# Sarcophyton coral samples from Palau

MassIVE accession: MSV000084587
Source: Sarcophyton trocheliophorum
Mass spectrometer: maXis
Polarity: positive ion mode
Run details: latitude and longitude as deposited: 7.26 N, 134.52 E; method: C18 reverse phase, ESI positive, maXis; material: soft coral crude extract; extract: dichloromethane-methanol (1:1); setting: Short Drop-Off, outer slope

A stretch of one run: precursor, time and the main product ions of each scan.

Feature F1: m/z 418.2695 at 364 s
119.056 4
122.027 4
150.064 10
151.085 4
178.864 5
190.953 5
218.134 58
219.139 5
227.165 5
230.983 4
267.161 4
286.200 9
333.169 4
354.268 55
355.287 5
418.270 100

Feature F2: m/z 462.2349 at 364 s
104.078 9
107.057 5
163.051 6
168.996 5
175.091 5
184.053 4
187.007 5
190.951 5
201.148 5
243.162 5
250.165 6
313.201 5
328.167 4
341.171 6
347.174 4
359.180 5
370.866 5
401.173 4
426.254 8
427.255 8
445.241 5
459.337 6
462.235 100

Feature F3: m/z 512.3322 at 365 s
69.034 5
71.050 6
75.010 22
85.068 23
88.008 46
98.953 100
99.089 7
106.019 35
113.105 12
154.987 70
155.990 6
173.000 42
184.050 5
185.995 18
197.205 5
327.313 30
328.319 10
402.256 14
407.291 15
408.289 4
425.295 32
426.304 8
427.300 6

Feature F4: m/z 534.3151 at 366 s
120.942 6
189.968 5
194.914 8
207.976 7
222.979 6
262.906 6
343.180 5
349.306 4
367.312 15
368.321 6
429.271 19
447.279 100
448.282 16
463.176 4
534.311 37

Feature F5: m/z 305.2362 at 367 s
79.020 36
81.037 51
91.023 25
93.038 99
95.053 59
97.034 25
105.041 86
107.057 56
109.035 18
109.073 60
119.057 87
121.073 93
123.089 31
131.059 35
133.075 100
135.054 37
135.090 31
137.070 20
139.086 19
143.062 18
145.075 40
147.092 46
149.109 24
157.078 31
159.093 90
161.108 58
163.088 27
163.126 25
169.081 18
171.096 24
173.110 25
185.111 28
187.125 23
215.162 21
227.161 21
303.215 20

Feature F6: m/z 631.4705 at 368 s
325.204 12
327.219 100
328.223 19

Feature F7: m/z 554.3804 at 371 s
86.064 16
104.077 40
124.972 16
181.005 23
184.053 32
240.084 52
241.084 4
258.095 100
259.099 9
286.091 5
520.372 51
521.382 12

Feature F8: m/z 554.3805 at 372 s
86.064 15
104.077 50
105.081 11
124.973 24
130.975 6
137.034 9
181.005 27
184.052 48
188.900 5
203.162 6
224.087 39
225.090 10
240.085 49
258.095 100
259.103 6
268.082 6
312.119 7
341.157 5
369.206 7
421.899 5
492.260 6
519.119 6
520.373 34
521.372 11
522.380 8
536.370 5

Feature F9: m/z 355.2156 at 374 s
110.009 4
126.079 3
128.995 3
131.061 6
133.075 4
147.056 5
150.952 3
159.054 7
163.053 4
185.118 4
189.109 4
212.990 4
275.902 4
288.883 4
353.200 6
355.214 100

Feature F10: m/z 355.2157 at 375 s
93.039 4
95.053 6
105.039 4
107.056 8
116.968 5
123.023 4
129.043 3
147.057 4
148.035 4
149.069 4
153.051 4
159.055 4
173.076 4
174.883 3
175.003 3
175.093 4
206.907 3
225.067 4
253.076 4
353.199 17
355.216 100

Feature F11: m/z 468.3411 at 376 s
98.955 16
154.987 9
159.093 5
173.002 9
262.903 5
294.303 100
295.306 34
303.680 5
312.313 18
313.320 6
327.312 10
373.220 5
392.294 7
425.285 7
448.313 20
450.328 7
466.326 14

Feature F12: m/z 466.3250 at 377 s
154.988 8
294.303 100
295.307 25
312.316 26
313.319 7
392.285 7
448.314 8
463.236 7
464.232 15
466.325 9

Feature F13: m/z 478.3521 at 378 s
168.047 7
336.317 36
337.322 10
354.328 100
355.331 29
356.334 6

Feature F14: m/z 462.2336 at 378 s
177.070 1
194.099 1
217.065 2
232.150 1
288.181 3
289.181 1
294.304 3
312.313 1
336.316 1
352.155 1
356.248 1
372.245 1
392.187 1
398.264 1
426.255 9
427.260 3
434.239 2
435.240 1
436.236 1
462.234 100

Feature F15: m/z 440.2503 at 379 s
93.040 8
95.054 26
105.041 20
117.978 20
119.057 8
121.074 9
131.059 26
133.075 47
148.088 25
149.072 30
159.057 30
161.110 17
166.101 12
167.040 16
170.999 10
176.086 100
177.070 55
179.121 10
184.068 8
194.098 16
195.037 34
197.036 13
208.151 23
212.065 42
213.050 30
214.062 21
230.078 91
231.081 13
232.075 27
296.129 44
298.128 11
354.235 9
372.244 18
408.224 39
409.226 16
410.223 15

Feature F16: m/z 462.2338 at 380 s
149.072 1
177.071 1
194.098 1
217.066 3
232.152 1
234.048 1
288.183 4
289.184 1
352.156 1
356.213 1
356.247 1
364.193 1
372.245 1
392.189 1
398.261 1
399.264 1
426.256 10
427.259 2
434.237 2
462.233 100

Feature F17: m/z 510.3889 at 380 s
86.064 9
104.077 100
105.081 7
124.973 19
184.053 80
185.056 4
510.389 69

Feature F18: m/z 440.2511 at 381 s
95.055 30
105.040 23
107.056 10
117.978 19
119.057 13
121.074 13
131.060 48
133.075 48
148.087 29
149.073 34
159.056 29
161.110 25
166.101 10
167.041 21
169.055 14
170.015 12
176.086 93
177.070 69
194.098 31
195.038 30
208.153 37
212.066 34
213.050 42
214.064 29
215.046 12
230.077 100
231.082 13
232.075 18
283.252 18
296.127 47
340.310 21
354.228 10
372.246 19
408.226 45
409.226 11
410.222 18

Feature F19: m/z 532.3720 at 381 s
104.077 18
146.958 5
473.296 100
474.300 25
475.302 4
532.370 12

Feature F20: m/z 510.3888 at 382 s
86.064 11
104.077 100
105.080 8
124.973 20
184.053 78
185.056 5
510.388 62

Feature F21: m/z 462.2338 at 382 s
81.037 1
99.050 1
149.074 1
161.105 1
166.103 1
217.062 1
232.152 1
250.161 1
288.181 5
288.240 1
289.182 1
302.236 1
315.155 2
325.202 1
327.166 1
335.150 3
336.317 1
341.170 1
352.155 2
353.161 1
357.162 1
359.177 1
392.184 2
393.200 1
394.189 1
398.262 2
404.264 1
405.278 1
419.113 1
426.255 9
427.256 2
428.265 1
434.241 2
436.239 1
445.235 1
462.234 100

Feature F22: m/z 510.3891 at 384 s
86.064 7
104.077 100
105.080 5
124.973 20
184.053 74
185.055 7
510.389 57

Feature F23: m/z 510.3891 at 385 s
86.064 9
102.061 7
104.077 100
105.081 6
124.972 19
184.054 69
510.389 66

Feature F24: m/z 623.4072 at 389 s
289.931 6
323.188 76
324.191 17
325.203 12
331.944 11
333.939 4
341.198 18
351.951 7
353.945 4
393.964 21
413.972 13
415.967 13
455.983 19
457.981 6
475.990 21
477.986 37
478.985 4
540.004 100
541.008 10
558.016 30

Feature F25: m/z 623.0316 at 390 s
269.922 4
289.931 5
323.187 4
331.944 10
351.952 8
353.948 5
393.964 19
395.958 4
413.971 13
415.966 13
455.983 17
457.979 5
475.989 18
477.985 30
478.983 4
540.004 82
541.007 11
558.016 27
623.032 100

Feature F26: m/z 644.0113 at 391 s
83.053 6
97.072 7
121.075 18
125.036 9
133.078 9
135.055 6
138.075 7
256.247 7
262.237 22
263.248 11
264.254 57
265.258 30
280.251 43
281.258 6
325.203 42
327.220 15
339.186 7
341.198 54
342.206 19
343.212 10
355.242 11
357.197 7
373.260 11
427.236 7
463.237 6
500.480 42
501.486 14
502.494 83
503.497 22
504.497 9
518.491 38
519.497 22
520.508 100
521.513 20
522.512 7
553.326 6

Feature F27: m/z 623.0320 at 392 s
289.930 4
331.944 8
351.952 5
393.964 15
413.971 11
415.967 10
455.983 15
457.979 5
475.990 17
477.986 30
540.004 79
541.005 10
558.015 27
623.032 100

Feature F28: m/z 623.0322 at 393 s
289.931 4
331.944 9
351.952 6
353.947 4
393.964 16
413.972 10
415.966 10
455.982 14
457.979 5
475.990 16
477.986 27
540.004 77
541.008 8
558.016 26
623.032 100

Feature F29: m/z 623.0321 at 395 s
269.923 4
289.931 6
291.926 4
331.943 11
351.951 8
373.956 4
393.963 20
395.960 4
413.970 12
415.965 12
455.983 18
457.980 5
475.990 17
477.985 34
540.004 86
541.007 11
558.016 31
623.032 100

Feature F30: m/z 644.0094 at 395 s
79.021 13
121.076 6
125.109 5
135.055 6
150.988 5
163.057 6
185.058 5
213.146 5
256.255 6
262.238 22
263.235 6
264.255 70
265.260 15
280.249 15
281.256 7
315.185 6
325.202 31
327.141 6
327.181 5
327.215 15
341.200 22
343.215 8
500.482 31
501.486 15
502.498 100
503.500 26
518.492 38
519.496 10
520.505 90
521.505 25
522.523 5
627.522 6
640.545 6
641.561 8
642.427 7
644.009 15

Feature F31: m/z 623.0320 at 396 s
269.924 3
289.931 6
329.949 4
331.944 10
333.939 4
351.951 7
353.947 4
373.958 4
393.963 18
395.958 3
413.970 13
415.967 11
455.983 17
457.980 6
475.989 18
477.985 33
478.984 4
540.004 84
541.008 9
558.016 29
623.032 100

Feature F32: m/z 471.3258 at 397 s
132.951 4
144.820 4
163.127 4
183.978 7
255.933 6
343.179 6
381.105 3
395.219 26
396.219 4
413.233 8
414.238 4
454.418 4
471.324 100

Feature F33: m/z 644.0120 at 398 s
105.040 6
122.076 6
123.090 6
135.090 6
159.092 7
163.055 6
256.249 6
262.239 35
263.243 8
264.254 68
265.256 10
280.254 21
281.255 6
297.177 6
323.191 11
325.200 28
327.218 26
329.198 8
329.239 6
339.187 18
341.198 13
341.241 18
342.211 13
343.210 8
344.254 8
500.481 51
502.493 100
503.499 32
518.492 31
519.495 20
520.505 96
521.506 34
640.548 8
641.401 9
641.557 9
644.017 11

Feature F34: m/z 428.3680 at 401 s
84.996 91
144.077 12
267.257 6
367.180 5
369.292 19
370.293 5
428.367 100

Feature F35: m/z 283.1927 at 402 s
79.020 13
91.021 15
95.019 11
95.053 13
105.040 29
107.055 54
109.035 14
119.057 25
121.074 22
131.059 26
133.074 24
135.055 12
143.061 13
145.040 13
145.078 42
147.092 23
149.070 19
157.078 23
159.058 16
159.094 27
161.072 22
161.111 21
163.088 19
173.074 21
173.111 28
175.090 100
183.097 18
187.094 23
187.129 17
189.109 19
199.094 15
213.108 14
227.126 15
227.164 12
268.168 14
283.193 57

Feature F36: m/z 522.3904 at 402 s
86.064 20
104.077 99
124.974 49
166.038 8
181.004 26
182.010 4
184.052 87
185.056 7
240.085 35
241.089 8
262.909 5
359.176 5
407.707 4
483.342 5
519.259 44
520.260 19
522.391 100

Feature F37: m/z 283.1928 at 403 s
79.020 13
91.022 16
93.038 23
95.018 12
95.056 13
105.040 34
107.056 49
119.058 32
121.075 21
131.058 18
133.075 19
143.059 15
145.077 33
147.092 22
149.073 23
156.069 12
157.078 24
159.056 23
159.094 17
161.073 27
163.089 19
169.078 11
173.074 28
173.112 23
175.090 100
176.094 14
177.108 14
185.074 11
187.091 24
189.108 28
201.108 23
213.110 17
227.126 18
265.180 12
268.166 13
283.193 74

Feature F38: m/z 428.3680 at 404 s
84.996 100
95.054 8
129.051 4
144.078 11
164.929 4
184.053 4
185.106 5
267.254 5
295.146 5
311.283 5
367.182 7
369.293 8
428.369 91

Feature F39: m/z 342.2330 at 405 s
93.037 21
105.041 41
107.054 39
109.035 23
109.071 22
121.074 41
131.060 24
135.055 49
143.061 20
145.079 32
147.057 25
149.072 72
157.078 31
159.056 24
159.093 21
163.090 24
171.096 21
173.073 34
173.110 25
175.090 100
176.094 22
177.105 25
185.111 26
187.129 27
189.106 34
213.108 22
215.126 27
227.128 29
255.197 24
265.181 24
283.192 70
284.197 21
284.281 29
300.220 27
340.348 28
342.232 61

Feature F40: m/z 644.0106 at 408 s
107.055 8
121.078 7
135.055 4
203.125 4
209.107 5
238.238 4
256.248 9
262.240 16
264.253 70
265.253 15
266.260 4
280.249 34
282.263 6
325.209 16
326.202 8
327.223 8
329.167 6
333.165 6
339.190 6
340.189 7
341.196 16
342.202 8
356.186 4
371.176 5
500.482 27
501.482 13
502.495 100
503.501 23
518.487 21
519.502 11
520.506 97
521.511 34
522.524 5
627.528 4
641.422 8
641.550 8
